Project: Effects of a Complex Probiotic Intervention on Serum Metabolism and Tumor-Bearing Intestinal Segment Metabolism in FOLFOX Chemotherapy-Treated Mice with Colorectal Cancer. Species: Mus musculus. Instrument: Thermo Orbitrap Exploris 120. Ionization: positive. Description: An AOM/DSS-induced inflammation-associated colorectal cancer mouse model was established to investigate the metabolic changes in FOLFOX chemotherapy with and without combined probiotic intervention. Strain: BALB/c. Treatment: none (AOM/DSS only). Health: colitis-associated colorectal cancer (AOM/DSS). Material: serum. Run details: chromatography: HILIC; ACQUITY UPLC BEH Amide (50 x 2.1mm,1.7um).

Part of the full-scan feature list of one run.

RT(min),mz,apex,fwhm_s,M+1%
1.25,416.556,2.0e5,11,-
1.25,392.051,1.9e5,18,-
1.25,132.677,1.8e5,18,-
1.25,910.074,1.8e5,10,-
1.25,1114.084,1.6e5,26,-
1.25,979.580,1.6e5,8,91
1.25,1086.086,1.5e5,25,-
1.25,555.555,1.4e5,10,-
1.25,143.064,1.3e5,6,-
1.25,908.076,1.3e5,14,-
1.25,86.071,1.2e5,5,-
1.25,1117.078,1.2e5,6,-
1.26,819.073,1.6e6,17,-
1.26,870.079,7.3e5,19,-
1.26,345.002,3.7e5,19,-
1.26,713.566,2.7e5,17,-
1.26,722.016,2.5e5,21,-
1.26,985.071,2.3e5,14,-
1.26,471.556,2.0e5,17,-
1.26,196.067,2.0e5,15,-
1.26,612.183,1.9e5,58,-
1.26,78.564,1.7e5,18,-
1.26,562.524,1.6e5,11,-
1.26,818.073,1.6e5,8,-
1.26,551.561,1.5e5,17,-
1.26,666.054,1.5e5,20,-
1.26,1119.577,1.5e5,16,-
1.26,1070.415,1.5e5,10,-
1.26,498.057,1.2e5,20,-
1.26,741.985,1.1e5,5,-
1.26,813.082,1.1e5,6,-
1.27,114.062,6.0e5,6,-
1.27,1111.590,3.8e5,17,-
1.27,136.048,3.5e5,7,-
1.27,1032.084,2.9e5,14,-
1.27,268.104,2.7e5,7,-
1.27,713.002,2.1e5,12,-
1.27,714.997,1.8e5,14,-
1.27,1068.419,1.5e5,5,-
1.27,470.558,1.5e5,17,-
1.27,363.553,1.4e5,5,-
1.27,205.075,1.3e5,9,-
1.27,343.295,1.3e5,8,-
1.27,152.022,1.1e5,3,-
1.27,756.552,1.1e5,9,-
1.27,747.090,1.0e5,3,-
1.28,181.053,5.6e5,7,-
1.28,1189.099,2.5e5,17,-
1.28,552.560,2.4e5,18,-
1.28,871.576,2.0e5,17,-
1.28,558.050,1.7e5,16,-
1.28,982.742,1.7e5,17,270
1.28,1000.411,1.6e5,6,-
1.28,1109.593,1.5e5,17,-
1.30,875.570,2.8e5,13,81
1.30,313.545,1.6e5,20,-
1.30,132.455,1.5e5,19,-
1.30,1038.076,1.5e5,19,93
1.30,885.539,1.2e5,7,-
1.30,132.233,9.2e4,14,-
1.31,1197.087,6.1e5,20,-
1.31,112.050,5.9e5,7,-
1.31,258.108,3.5e5,7,-
1.31,417.555,3.3e5,17,-
1.31,472.555,2.3e5,15,-
1.31,259.092,2.0e5,6,-
1.31,132.899,1.5e5,19,-
1.31,929.072,1.5e5,14,-
1.31,223.071,1.4e5,4,-
1.31,1030.086,1.4e5,12,-
1.31,149.071,8.3e4,5,-
1.32,611.053,2.5e5,21,-
1.32,456.404,1.3e5,13,-
1.32,474.552,1.1e5,11,-
1.32,659.064,1.0e5,5,-
1.32,878.565,1.0e5,9,-
1.33,686.201,2.3e5,26,-
1.33,925.080,1.8e5,17,-
1.33,1116.081,1.6e5,21,-
1.33,928.075,1.3e5,11,-
1.33,725.048,1.1e5,8,-
1.33,759.222,9.3e4,17,-
1.33,709.153,9.2e4,7,-
1.33,110.071,7.8e4,5,-
1.33,157.076,7.7e4,3,-
1.34,263.102,6.8e5,4,-
1.34,908.742,1.7e5,13,-
1.34,338.061,1.6e5,5,-
1.34,482.324,1.4e5,16,-
1.34,979.414,1.3e5,19,-
1.34,907.410,1.1e5,5,-
1.34,731.401,9.1e4,3,-
1.35,454.389,3.0e5,13,-
1.35,820.405,1.5e5,15,-
1.35,818.407,1.4e5,8,-
1.35,179.036,1.2e5,13,-
1.35,980.578,1.1e5,9,-
1.35,790.624,9.0e4,4,-
1.36,813.623,1.1e5,4,-
1.36,98.071,1.1e5,17,-
1.36,142.086,9.4e4,13,-
1.37,1088.082,2.0e5,16,-
1.37,926.077,1.1e5,12,-
1.38,244.191,3.0e5,3,-
1.38,126.055,9.0e4,13,-
1.38,288.041,8.1e4,5,-
1.40,976.084,1.7e5,9,-
1.41,158.117,3.4e5,3,-
1.41,978.748,1.2e5,16,-
1.42,448.342,1.7e6,11,29
1.42,452.373,2.6e5,12,28
1.42,366.548,1.5e5,19,-
1.43,450.358,1.6e5,11,-
1.43,997.082,1.4e5,17,-
1.43,1112.089,9.3e4,6,-
1.44,861.682,8.5e4,7,-
1.45,226.082,8.7e5,6,-
1.45,87.044,3.1e5,2,-
1.45,1000.409,1.2e5,10,-
1.45,1071.082,1.1e5,19,-
1.45,996.415,9.1e4,4,-
1.46,428.374,1.9e6,11,31
1.46,90.410,1.0e6,4,-
1.46,775.574,7.4e5,13,53
1.46,777.589,3.3e5,27,43
1.46,997.747,1.9e5,30,-
1.46,1087.418,1.5e5,21,-
1.46,1070.414,1.3e5,9,-
1.46,1001.075,8.7e4,6,-
1.46,212.113,8.4e4,5,-
1.46,146.980,7.7e4,7,-
1.47,394.048,9.7e4,7,-
1.48,827.603,1.6e5,13,-
1.48,1194.591,9.5e4,15,96
1.48,412.342,9.3e4,9,-
1.49,803.606,2.5e6,12,58
1.49,90.410,1.7e6,2,-
1.49,90.521,8.7e5,4,-
1.49,90.186,7.0e5,4,-
1.49,832.640,3.5e5,13,-
1.49,290.129,1.3e5,4,-
1.49,89.290,1.2e5,11,-
1.49,452.394,1.1e5,15,-
1.51,833.652,1.2e6,16,52
1.51,89.514,3.9e5,13,-
1.51,414.358,2.1e5,9,-
1.51,89.625,1.9e5,14,-
1.51,181.033,1.7e5,5,-
1.51,364.220,1.6e5,21,-
1.51,1089.414,1.4e5,23,-
1.52,159.051,2.8e6,5,5
1.52,116.045,9.6e5,6,-
1.52,446.326,1.5e5,9,-
1.53,839.699,3.1e5,13,52
1.53,176.078,2.8e5,6,-
1.53,203.015,2.7e5,6,-
1.53,801.588,1.5e5,9,-
1.53,838.681,1.3e5,11,-
1.53,229.081,1.1e5,3,-
1.53,218.989,1.0e5,4,-
1.53,845.592,1.0e5,5,-
1.53,842.718,9.2e4,10,-
1.54,831.637,6.1e5,12,-
1.54,791.605,2.7e5,11,-
1.54,871.581,1.4e5,11,-
1.54,277.216,1.2e5,9,-
1.54,74.060,9.5e4,19,-
1.55,166.072,1.6e6,7,8
1.55,89.738,8.9e5,10,-
1.55,90.297,7.8e5,5,-
1.55,89.849,4.4e5,10,-
1.55,422.326,2.9e5,10,-
1.55,116.107,1.9e5,3,-
1.55,819.636,1.5e5,10,56
1.55,1117.084,1.2e5,7,-
1.55,295.226,9.3e4,6,-
1.55,160.080,9.0e4,4,-
1.56,825.684,3.8e5,12,56
1.56,841.714,1.8e5,15,-
1.56,926.077,1.0e5,9,-
1.57,90.521,2.0e6,5,-
1.57,835.666,1.7e6,12,56
1.57,792.609,1.3e5,13,-
1.58,827.701,8.0e5,11,52
1.58,271.092,3.9e5,6,-
1.58,851.638,3.5e5,9,-
1.58,829.620,3.4e5,11,52
1.58,849.625,1.5e5,7,-
1.58,823.663,1.2e5,7,-
1.58,127.098,9.6e4,15,-
1.58,183.996,8.3e4,6,-
1.58,189.066,6.7e4,6,-
1.59,133.072,8.0e5,5,-
1.59,793.621,6.2e5,10,48
1.59,821.652,2.3e5,11,59
1.59,392.051,1.4e5,9,-
1.59,812.592,1.2e5,5,-
1.59,423.330,1.2e5,7,-
1.59,416.556,8.9e4,8,-
1.61,90.521,2.1e6,4,-
1.61,90.186,2.0e6,9,-
1.61,398.326,1.7e6,8,31
1.61,90.297,1.0e6,6,-
1.61,90.633,5.0e5,9,-
1.61,88.852,4.9e5,9,-
1.61,79.674,3.7e5,3,-
1.61,151.061,2.3e5,19,-
1.61,89.962,2.1e5,9,-
1.61,155.054,1.5e5,5,-
1.61,822.069,1.0e5,5,-
1.62,394.295,5.6e5,9,30
1.62,88.964,2.2e5,9,-
1.62,929.073,1.1e5,6,-
1.62,279.093,1.0e5,3,-
1.62,203.423,7.4e4,5,-
1.62,86.847,7.1e4,3,-
1.62,89.076,6.3e4,3,-
1.63,803.691,3.1e5,9,-
1.63,980.744,1.6e5,5,-
1.63,473.554,1.1e5,5,-
1.63,907.409,9.3e4,7,-
1.63,87.631,8.1e4,3,-
1.64,396.310,6.9e5,9,-
1.64,386.326,2.0e5,7,-
1.64,999.744,1.4e5,30,-
1.64,181.999,8.8e4,9,-
1.65,78.175,9.4e5,3,-
1.65,130.065,6.0e5,4,-
1.65,88.112,1.5e5,9,-
1.65,310.550,1.1e5,3,-
1.65,312.130,1.1e5,4,-
1.65,759.223,9.1e4,7,-
1.65,285.057,6.7e4,5,-
1.66,78.287,6.5e5,3,-
1.66,128.070,3.6e5,17,-
1.66,658.510,9.2e4,6,-
1.67,81.290,1.1e6,4,-
1.68,240.071,6.1e5,2,-
1.68,116.070,6.0e5,11,-
1.68,139.050,3.5e5,3,-
1.68,168.032,3.3e5,2,-
1.69,77.951,2.0e6,3,-
1.69,79.008,1.5e6,10,-
1.69,733.994,1.3e6,3,-
1.69,735.994,1.1e6,3,-
1.69,79.674,8.6e5,5,-
1.69,737.990,6.7e5,3,-
1.69,185.071,5.8e5,5,-
1.69,84.081,4.7e5,36,-
1.69,114.055,2.4e5,14,-
1.70,771.637,2.8e6,3,45
1.70,81.066,2.7e6,2,-
1.70,773.652,2.7e6,4,51
1.70,781.620,2.3e6,10,41
1.70,797.653,2.0e6,10,52
1.70,851.637,1.3e6,4,41
1.70,836.673,1.2e6,3,-
1.70,806.570,1.2e6,8,37
1.70,169.076,1.2e6,12,-
1.70,118.032,1.1e6,9,-
1.70,731.999,1.0e6,3,-
1.70,902.572,8.6e5,3,-
1.70,779.603,8.0e5,4,39
1.70,87.295,7.8e5,11,-
1.70,677.559,7.6e5,2,-
1.70,769.616,7.2e5,4,-
1.70,84.180,7.2e5,3,-
1.70,84.405,4.9e5,3,-
1.70,740.573,4.5e5,4,-
1.70,812.626,4.5e5,4,-
1.70,360.976,4.2e5,4,-
1.70,99.092,4.1e5,9,-
1.70,87.071,4.0e5,3,-
1.70,87.407,3.7e5,11,-
1.70,80.842,3.1e5,3,-
1.70,84.292,3.1e5,2,-
1.70,82.847,2.8e5,3,-
1.70,83.957,2.6e5,3,-
1.70,264.107,2.5e5,3,-
1.70,84.286,2.5e5,8,-
1.70,432.279,2.4e5,5,-
1.70,226.090,2.1e5,3,-
1.72,769.561,2.8e6,3,-
1.72,81.401,2.7e6,5,-
1.72,739.513,2.6e6,7,-
1.72,76.618,2.0e6,2,-
1.72,298.114,1.9e6,5,-
1.72,810.602,1.5e6,9,-
1.72,751.575,1.3e6,4,58
1.72,536.406,1.3e6,4,-
1.72,81.177,1.2e6,5,-
1.72,80.618,1.1e6,5,-
1.72,767.541,1.0e6,5,-
1.72,166.072,9.5e5,5,-
1.72,777.494,7.9e5,7,59
1.72,115.086,7.1e5,4,-
1.72,761.522,6.6e5,7,-
1.72,81.513,6.4e5,4,-
1.72,808.583,6.0e5,8,-
1.72,392.279,5.5e5,3,-
1.72,739.575,5.2e5,4,-
1.72,796.468,4.8e5,6,-
1.72,811.594,4.6e5,4,-
1.72,358.295,3.6e5,5,-
1.72,171.092,3.2e5,7,-
1.72,87.519,2.9e5,3,-
1.72,144.065,2.4e5,15,-
1.73,126.066,1.5e6,5,-
1.73,1085.330,1.1e6,4,72
1.73,79.733,9.4e5,5,-
1.73,82.393,8.6e5,5,-
1.73,1076.841,8.6e5,4,79
1.73,108.055,7.0e5,13,-
1.73,704.063,6.5e5,6,-
1.73,1080.366,5.6e5,3,-
1.73,242.113,5.2e5,4,-
1.73,274.274,5.2e5,11,-
1.73,100.039,4.7e5,35,-
1.73,82.504,3.8e5,5,-
1.73,762.591,3.8e5,9,-
1.73,570.456,3.4e5,7,-
1.73,734.572,3.4e5,7,-
1.73,482.404,2.6e5,5,-
1.74,1065.850,1.6e6,5,137
1.74,1065.346,7.1e5,3,-
1.74,713.557,6.2e5,4,-
1.74,944.679,4.7e5,3,-
1.74,797.467,4.4e5,4,-
1.74,566.419,3.4e5,4,-
1.75,722.545,2.3e6,5,89
1.75,174.102,1.3e6,5,-
1.75,1073.836,9.5e5,3,89
1.75,155.174,8.1e5,4,-
1.75,781.551,7.2e5,5,-
1.75,801.541,5.9e5,5,-
1.75,80.729,5.0e5,5,-
1.75,226.159,3.9e5,74,-
1.75,998.728,3.9e5,3,-
1.75,79.844,3.6e5,5,-
1.75,789.623,3.1e5,7,-
1.75,174.128,2.5e5,9,-
1.76,572.372,2.6e6,6,-
1.76,714.562,1.6e6,5,-
1.76,740.521,1.6e6,6,-
1.76,727.515,1.4e6,7,40
1.76,182.048,1.3e6,3,-
1.76,687.542,1.3e6,6,-
1.76,371.264,1.2e6,4,48
1.76,78.510,9.8e5,5,-
1.76,622.479,9.3e5,7,46
1.76,1084.823,8.4e5,4,-
1.76,175.896,7.8e5,7,-
1.76,699.542,7.3e5,6,-
1.76,176.018,7.1e5,5,-
1.76,356.279,6.9e5,5,-
1.76,721.541,5.8e5,7,-
1.76,610.184,5.7e5,69,62
1.76,843.661,5.2e5,4,-
1.76,1073.330,4.2e5,3,-
1.76,554.410,3.9e5,5,-
1.76,176.146,3.7e5,7,-
1.76,476.305,2.4e5,7,-
1.77,987.232,5.1e5,3,-
1.77,104.070,3.3e5,6,-
1.78,711.542,2.0e6,7,40
1.78,508.376,2.0e6,6,42
1.78,76.730,1.9e6,6,-
1.78,811.604,7.0e5,9,-
1.78,976.743,5.2e5,3,-
1.78,994.216,4.5e5,3,-
1.78,550.329,4.0e5,5,-
1.78,366.263,3.7e5,3,-
1.78,76.841,3.6e5,5,-
1.79,636.496,9.5e5,7,-
1.79,1136.675,8.7e5,3,-
1.79,632.464,5.4e5,5,-
1.79,545.397,4.7e5,3,-
1.79,75.172,4.6e5,6,-
1.79,560.368,3.2e5,3,-
1.79,116.070,3.1e5,7,-
1.79,136.086,2.7e5,4,-
1.80,344.279,2.3e6,5,21
1.80,673.526,1.6e6,6,52
1.80,75.061,1.4e6,6,-
1.80,634.481,1.2e6,5,-
1.80,283.172,7.8e5,5,-
1.80,504.345,7.2e5,5,-
1.80,118.634,6.5e5,4,-
1.80,697.524,5.9e5,6,-
1.80,128.082,5.5e5,12,-
1.80,584.310,5.2e5,5,-
1.80,713.497,5.0e5,5,-
1.80,131.094,4.7e5,3,-
1.81,494.360,1.7e6,5,35
1.81,1131.828,1.1e6,4,61
1.81,165.051,1.0e6,11,-
1.81,525.426,1.0e6,3,-
1.81,525.414,9.4e5,3,-
1.81,630.446,7.6e5,3,-
1.81,116.415,6.2e5,4,-
